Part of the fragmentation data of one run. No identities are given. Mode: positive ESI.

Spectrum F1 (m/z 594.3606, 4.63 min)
mz = 594.3618 579.3536 577.3441 576.3544 558.3425 462.9317 213.1101 184.0722 126.0571 104.1063
intensity = 23 15 58 100 37 15 16 16 15 25

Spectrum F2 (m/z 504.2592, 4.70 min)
mz = 504.2640 502.4476 487.2668 486.2477 341.1926 331.1139 293.2096 117.0560 109.1001 99.0479
intensity = 100 10 12 13 11 9 9 9 9 10

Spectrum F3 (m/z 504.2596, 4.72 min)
mz = 467.8862 449.5124 415.1816 391.1290 342.1294 340.0897 326.1531 309.1365 162.0190 137.0524
intensity = 91 86 97 94 91 100 92 86 97 91

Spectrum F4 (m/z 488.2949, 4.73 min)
mz = 488.3005 413.2704 371.9044 303.8304 253.1433 249.1610 239.1813 232.9589 222.0484 183.0688
intensity = 100 17 18 17 19 17 18 18 20 18

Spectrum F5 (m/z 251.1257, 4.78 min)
mz = 172.0466 151.0283 149.0594 136.0828 131.0027 130.0863 128.0515 121.0272 118.0011 101.9492
intensity = 13 15 45 14 12 18 15 100 12 15

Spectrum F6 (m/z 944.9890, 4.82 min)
mz = 883.8953 582.2943 439.2556 283.1526 226.1240 192.0048 187.1412 181.1274 120.0899 103.0541
intensity = 100 75 83 72 86 74 79 78 80 79

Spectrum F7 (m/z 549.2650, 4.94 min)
mz = 549.2667 470.0625 411.1615 399.0879 382.1093 351.0096 347.0611 247.9770 217.1293 147.0654
intensity = 100 19 19 18 23 21 17 17 18 18

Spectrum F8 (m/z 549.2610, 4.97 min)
mz = 549.2668 439.1602 300.1644 285.1247 268.9420 263.0349 262.1899 184.0746 153.0920 104.1031
intensity = 100 19 13 14 15 13 13 14 12 12

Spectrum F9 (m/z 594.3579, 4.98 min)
mz = 594.3623 592.3395 475.9490 399.1595 378.2262 377.2336 303.1946 269.1313 132.1015 104.1052
intensity = 100 18 16 20 23 39 50 16 25 27

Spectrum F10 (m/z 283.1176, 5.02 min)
mz = 195.0362 181.0469 158.9945 149.0098 147.0285 131.0008 124.9900 112.9907 98.9746 97.0273
intensity = 27 32 57 46 36 43 27 40 100 47

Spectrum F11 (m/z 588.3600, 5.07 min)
mz = 505.1563 490.0055 455.2351 405.3009 381.9928 342.0742 266.9321 238.1667 184.0735 147.1186
intensity = 13 14 13 18 16 13 15 15 100 14

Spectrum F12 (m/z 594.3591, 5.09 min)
mz = 594.3602 592.3364 576.3481 379.2436 305.2126 144.0593 141.1599 132.1023 129.0690 104.1064
intensity = 100 11 9 13 27 8 9 19 8 48

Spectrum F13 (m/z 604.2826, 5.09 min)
mz = 358.7288 347.2466 241.1335 185.0804 184.0724 183.1227 175.1114 155.1166 129.0532 111.1173
intensity = 25 27 21 34 100 21 43 22 24 28

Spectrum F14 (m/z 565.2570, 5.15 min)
mz = 565.2505 549.2606 547.2568 442.1721 441.1710 440.1520 439.1562 277.1001 240.0993 220.0275
intensity = 13 11 15 25 47 20 100 11 12 11

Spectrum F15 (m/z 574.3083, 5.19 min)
mz = 560.3422 496.2901 448.2182 420.8661 377.2546 313.2125 185.0752 184.0735 141.1458 104.1052
intensity = 11 9 10 7 8 8 8 100 7 13

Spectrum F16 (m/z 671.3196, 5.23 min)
mz = 671.3253 669.3661 669.2886 591.0327 507.2650 494.5268 365.2412 349.2259 345.1617 175.1008
intensity = 100 9 10 9 14 11 9 8 9 13

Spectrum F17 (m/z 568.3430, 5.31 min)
mz = 568.3492 552.4136 444.2499 443.2453 442.2436 306.1595 191.1068 165.0885 104.1199 104.1045
intensity = 8 8 15 44 100 9 8 7 8 24

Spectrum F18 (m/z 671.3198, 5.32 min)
mz = 671.3278 331.2204 239.1824 229.1890 215.1803 187.1509 173.1313 161.1340 147.1209 123.0785
intensity = 100 15 17 16 21 17 19 14 15 14

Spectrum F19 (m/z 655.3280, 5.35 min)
mz = 331.2267 257.1897 183.1104 171.0661 161.1328 157.1030 145.0488 119.0844 105.0699 97.0280
intensity = 100 33 28 31 51 34 72 49 42 35

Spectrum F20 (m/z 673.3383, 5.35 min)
mz = 275.2007 257.1889 239.1797 229.1951 215.1801 173.1308 169.1033 163.0570 145.0491 133.0996
intensity = 58 96 59 75 100 43 39 58 46 41

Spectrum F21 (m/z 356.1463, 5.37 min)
mz = 356.1515 313.1488 275.1240 228.0572 215.0232 194.0952 182.0340 158.9938 156.0377 147.0293
intensity = 60 29 100 49 42 49 29 38 48 48

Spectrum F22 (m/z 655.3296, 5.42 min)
mz = 333.2428 331.2259 187.1445 183.0664 175.1544 159.1146 145.0491 133.1035 129.0546 127.0376
intensity = 42 100 40 47 46 44 72 38 50 62

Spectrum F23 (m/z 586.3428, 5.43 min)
mz = 569.3419 568.3368 405.3083 401.2816 186.0749 185.0828 184.0735 173.1314 143.0150 104.1067
intensity = 14 18 8 8 9 7 100 7 6 35

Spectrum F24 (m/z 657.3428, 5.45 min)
mz = 334.2401 333.2419 200.1526 173.1345 163.0558 161.1294 157.1021 145.0515 127.0390 119.0844
intensity = 32 100 32 31 30 44 30 41 61 45

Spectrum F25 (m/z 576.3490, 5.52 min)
mz = 576.3507 560.3588 551.2825 362.8152 357.6518 347.9704 184.0713 163.0721 132.1024 104.1076
intensity = 100 19 8 10 9 8 12 11 14 35

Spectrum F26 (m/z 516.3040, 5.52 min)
mz = 259.1993 242.1962 241.1948 185.0788 184.0738 175.1096 173.1363 161.1316 117.0722 105.0683
intensity = 18 15 18 17 100 28 15 17 15 13

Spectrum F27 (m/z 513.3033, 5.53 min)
mz = 351.2545 260.2090 259.2043 241.1947 184.0734 161.1329 159.1172 149.1310 147.1191 133.1020
intensity = 23 24 61 27 100 35 24 40 27 29

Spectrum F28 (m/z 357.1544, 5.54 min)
mz = 357.1579 355.1843 315.1645 311.0623 293.0531 276.1306 204.1083 195.1035 191.0298 156.0361
intensity = 37 31 49 43 58 100 34 56 28 80

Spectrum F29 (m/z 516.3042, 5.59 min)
mz = 516.3037 512.3565 378.9263 291.9092 249.1790 184.0724 133.1043 110.1064 109.0980 104.1063
intensity = 24 14 14 12 12 100 12 12 15 48

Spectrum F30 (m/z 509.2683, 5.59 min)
mz = 509.2711 325.2661 225.1600 178.1346 178.1075 159.1166 141.0678 132.1012 123.0389 104.1069
intensity = 24 9 9 8 8 8 8 50 8 100

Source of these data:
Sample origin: Acropora yongei
Instrument: maXis
This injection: method: C18 UPLC, positive ESI, maXis Q-TOF; material: coral tissue extract; extract: 70% methanol
Study: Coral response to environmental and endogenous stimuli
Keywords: coral, bleaching, growth, ontogeny
Accession: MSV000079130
